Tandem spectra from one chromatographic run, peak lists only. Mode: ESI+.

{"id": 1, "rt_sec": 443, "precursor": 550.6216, "peaks": [[550.629, 100], [298.348, 14], [299.349, 3], [548.611, 2], [296.330, 1]]}

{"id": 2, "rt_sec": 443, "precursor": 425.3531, "peaks": [[423.323, 100], [425.355, 35], [407.293, 15], [392.266, 7], [408.302, 6], [135.115, 4], [391.257, 4], [391.005, 3], [209.020, 3], [313.201, 3], [349.206, 3], [423.128, 3], [202.129, 3], [422.298, 3]]}

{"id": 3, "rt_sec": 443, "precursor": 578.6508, "peaks": [[578.658, 100], [298.350, 12], [172.112, 10], [326.373, 8], [575.411, 5], [116.050, 5], [99.086, 4], [536.044, 3], [140.132, 3], [543.410, 3], [535.401, 3], [209.112, 3], [331.208, 3], [408.901, 3]]}

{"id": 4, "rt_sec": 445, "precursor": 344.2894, "peaks": [[328.266, 100], [329.267, 81], [330.282, 16], [230.153, 15], [245.175, 12], [314.245, 11], [342.245, 11], [240.232, 10], [231.150, 9], [288.231, 9], [272.201, 8], [236.295, 7], [216.136, 7], [184.065, 6]]}

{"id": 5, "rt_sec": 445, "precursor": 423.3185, "peaks": [[423.325, 100], [407.295, 19], [376.311, 14], [421.327, 13], [149.131, 11], [95.086, 10], [382.344, 10], [392.267, 10], [402.303, 10], [420.230, 9], [369.259, 8], [278.111, 8], [288.182, 8], [396.317, 7]]}

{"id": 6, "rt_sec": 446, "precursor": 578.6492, "peaks": [[298.338, 100], [536.021, 62], [497.279, 59], [576.396, 56], [363.165, 53], [446.892, 41], [266.989, 37], [345.133, 36], [576.622, 34], [144.015, 33], [327.380, 33], [575.415, 33], [408.876, 32], [536.390, 32]]}

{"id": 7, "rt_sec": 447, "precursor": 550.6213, "peaks": [[550.629, 100], [298.347, 12], [299.351, 2], [548.608, 1], [296.330, 1]]}

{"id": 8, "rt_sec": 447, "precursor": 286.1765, "peaks": [[286.180, 100], [175.063, 65], [186.054, 60], [146.063, 24], [147.066, 14], [188.072, 12], [174.055, 9], [200.069, 9], [198.094, 8], [284.325, 7], [270.193, 7], [162.059, 7], [189.070, 6], [190.080, 5]]}

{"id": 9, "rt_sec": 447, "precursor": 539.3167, "peaks": [[497.280, 100], [536.614, 47], [498.275, 36], [441.218, 19], [539.320, 12], [537.614, 11], [442.217, 8], [284.321, 7], [499.280, 7], [537.398, 6], [385.154, 5], [296.355, 4], [298.359, 4], [368.243, 4]]}

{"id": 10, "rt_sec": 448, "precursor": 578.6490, "peaks": [[578.657, 100], [497.278, 31], [539.321, 17], [498.283, 10], [298.347, 8], [419.229, 8], [576.383, 8], [326.377, 7], [364.174, 5], [299.358, 4], [327.379, 4], [213.094, 4], [519.620, 4], [307.106, 4]]}

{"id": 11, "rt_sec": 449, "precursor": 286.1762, "peaks": [[175.063, 100], [186.055, 64], [146.056, 20], [202.092, 19], [188.071, 18], [201.080, 14], [176.072, 12], [158.056, 11], [172.073, 11], [147.064, 10], [187.057, 10], [93.052, 7], [159.065, 7], [198.089, 7]]}

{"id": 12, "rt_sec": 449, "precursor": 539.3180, "peaks": [[536.605, 100], [537.610, 78], [537.395, 64], [298.344, 20], [498.286, 20], [286.173, 18], [117.061, 14], [127.023, 13], [270.185, 13], [272.179, 11], [491.418, 11], [497.271, 11], [199.059, 11], [285.328, 11]]}

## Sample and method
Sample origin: Pseudomonas aeruginosa
Acquired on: microTOF LC
Extract: ethyl acetate/methanol
Strain: PA14
Genotype: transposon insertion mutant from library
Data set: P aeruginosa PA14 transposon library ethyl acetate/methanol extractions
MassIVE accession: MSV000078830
